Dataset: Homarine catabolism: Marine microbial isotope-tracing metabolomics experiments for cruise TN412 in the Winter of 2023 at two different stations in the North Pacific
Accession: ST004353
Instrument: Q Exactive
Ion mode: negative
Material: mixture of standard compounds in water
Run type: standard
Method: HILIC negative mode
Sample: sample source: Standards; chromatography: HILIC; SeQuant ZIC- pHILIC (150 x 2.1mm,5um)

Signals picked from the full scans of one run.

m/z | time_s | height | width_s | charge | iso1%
82.040 | 64 | 9.1e5 | 6 | - | -
107.035 | 66 | 1.7e6 | 6 | 1 | 4
91.029 | 66 | 1.2e6 | 22 | - | -
105.045 | 66 | 5.4e5 | 28 | - | -
61.987 | 69 | 1.9e6 | 7 | - | -
81.045 | 76 | 5.6e5 | 20 | - | -
61.987 | 81 | 2.0e6 | 8 | - | -
149.027 | 87 | 1.5e6 | 11 | 1 | 8
61.987 | 88 | 2.1e6 | 4 | - | -
82.040 | 89 | 1.4e6 | 5 | - | -
61.987 | 92 | 2.1e6 | 6 | - | -
157.123 | 99 | 5.1e5 | 8 | 1 | 12
82.040 | 100 | 9.6e5 | 39 | - | -
258.150 | 101 | 5.2e5 | 22 | 1 | 20
247.119 | 105 | 1.2e6 | 7 | 1 | 13
61.987 | 106 | 2.1e6 | 13 | - | -
99.008 | 106 | 5.1e5 | 7 | - | -
149.027 | 107 | 1.8e6 | 8 | - | -
281.053 | 108 | 5.7e6 | 8 | 1 | 11
107.049 | 108 | 2.9e6 | 7 | 1 | 8
61.987 | 112 | 2.1e6 | 6 | - | -
66.009 | 113 | 6.8e5 | 4 | - | -
131.035 | 113 | 5.6e5 | 6 | - | -
124.051 | 113 | 5.2e5 | 4 | - | -
233.103 | 116 | 6.7e5 | 7 | 1 | 10
163.076 | 120 | 9.5e5 | 9 | 1 | 8
171.048 | 125 | 2.6e6 | 6 | 1 | 9
205.036 | 125 | 1.3e6 | 6 | 1 | 9
127.058 | 125 | 5.5e5 | 6 | 1 | 10
175.097 | 126 | 7.2e5 | 6 | 1 | 9
94.979 | 127 | 8.9e5 | 83 | - | -
93.033 | 128 | 1.8e7 | 5 | 1 | 6
248.973 | 128 | 1.7e7 | 619 | - | -
61.987 | 128 | 2.3e6 | 13 | - | -
100.985 | 128 | 1.4e6 | 13 | - | -
255.233 | 129 | 6.4e5 | 416 | - | -
73.028 | 132 | 6.5e5 | 6 | - | -
91.021 | 134 | 2.9e6 | 5 | - | -
145.086 | 135 | 1.4e6 | 5 | - | -
161.081 | 136 | 1.0e7 | 4 | 1 | 7
147.011 | 136 | 9.9e6 | 4 | 1 | 6
61.987 | 136 | 2.2e6 | 5 | - | -
217.072 | 136 | 7.9e5 | 5 | - | -
61.017 | 136 | 5.0e5 | 5 | - | -
99.008 | 137 | 4.5e7 | 4 | 1 | 4
145.050 | 137 | 2.0e7 | 4 | 1 | 6
101.060 | 137 | 2.3e6 | 5 | 1 | 6
237.124 | 137 | 5.7e5 | 5 | 1 | 13
131.070 | 138 | 1.1e7 | 4 | 1 | 7
85.028 | 138 | 1.3e6 | 4 | - | -
109.040 | 141 | 1.6e6 | 21 | - | -
132.056 | 141 | 1.2e6 | 8 | - | -
120.056 | 141 | 8.4e5 | 10 | - | -
134.046 | 141 | 7.0e5 | 11 | 1 | 6
105.045 | 141 | 6.6e5 | 9 | - | -
61.987 | 146 | 2.8e6 | 20 | - | -
107.035 | 146 | 2.4e6 | 11 | - | -
100.985 | 146 | 1.4e6 | 20 | - | -
121.051 | 146 | 8.3e5 | 6 | - | -
147.065 | 147 | 1.6e6 | 11 | - | -
82.040 | 147 | 9.8e5 | 12 | - | -
149.027 | 150 | 3.9e6 | 25 | 1 | 6
105.045 | 154 | 5.0e5 | 18 | - | -
100.984 | 159 | 9.2e5 | 4 | - | -
121.028 | 166 | 5.9e5 | 25 | - | -
61.987 | 170 | 2.2e6 | 15 | - | -
125.035 | 172 | 2.1e6 | 36 | - | -
100.985 | 176 | 8.7e5 | 7 | - | -
103.039 | 176 | 8.5e5 | 15 | - | -
121.029 | 177 | 5.3e5 | 18 | - | -
82.040 | 182 | 9.5e5 | 10 | - | -
99.008 | 183 | 1.8e6 | 54 | - | -
100.985 | 183 | 8.4e5 | 5 | - | -
61.987 | 184 | 2.1e6 | 8 | - | -
103.039 | 184 | 9.2e5 | 22 | - | -
131.034 | 184 | 5.5e5 | 52 | - | -
100.985 | 188 | 8.1e5 | 4 | - | -
82.040 | 190 | 9.5e5 | 9 | - | -
61.987 | 192 | 2.2e6 | 7 | - | -
61.987 | 195 | 2.2e6 | 7 | - | -
109.040 | 203 | 2.3e6 | 25 | 1 | 5
65.013 | 203 | 1.8e6 | 23 | 1 | 4
82.040 | 203 | 1.5e6 | 11 | 1 | 4
121.051 | 203 | 9.1e5 | 25 | - | -
68.013 | 203 | 8.4e5 | 24 | - | -
136.051 | 203 | 7.5e5 | 21 | 1 | 7
81.045 | 203 | 7.4e5 | 25 | - | -
130.040 | 203 | 6.5e5 | 17 | - | -
110.035 | 203 | 6.0e5 | 23 | - | -
148.051 | 203 | 6.0e5 | 25 | 1 | 10
124.051 | 203 | 5.5e5 | 17 | - | -
163.062 | 203 | 5.5e5 | 25 | 1 | 12
66.009 | 203 | 5.2e5 | 15 | - | -
111.055 | 203 | 5.0e5 | 19 | - | -
108.056 | 203 | 5.0e5 | 23 | - | -
106.040 | 204 | 1.5e7 | 25 | 1 | 5
107.035 | 204 | 2.5e6 | 25 | 1 | 4
91.029 | 204 | 2.2e6 | 25 | 1 | 5
132.056 | 204 | 1.5e6 | 22 | 1 | 7
120.056 | 204 | 1.1e6 | 25 | - | -
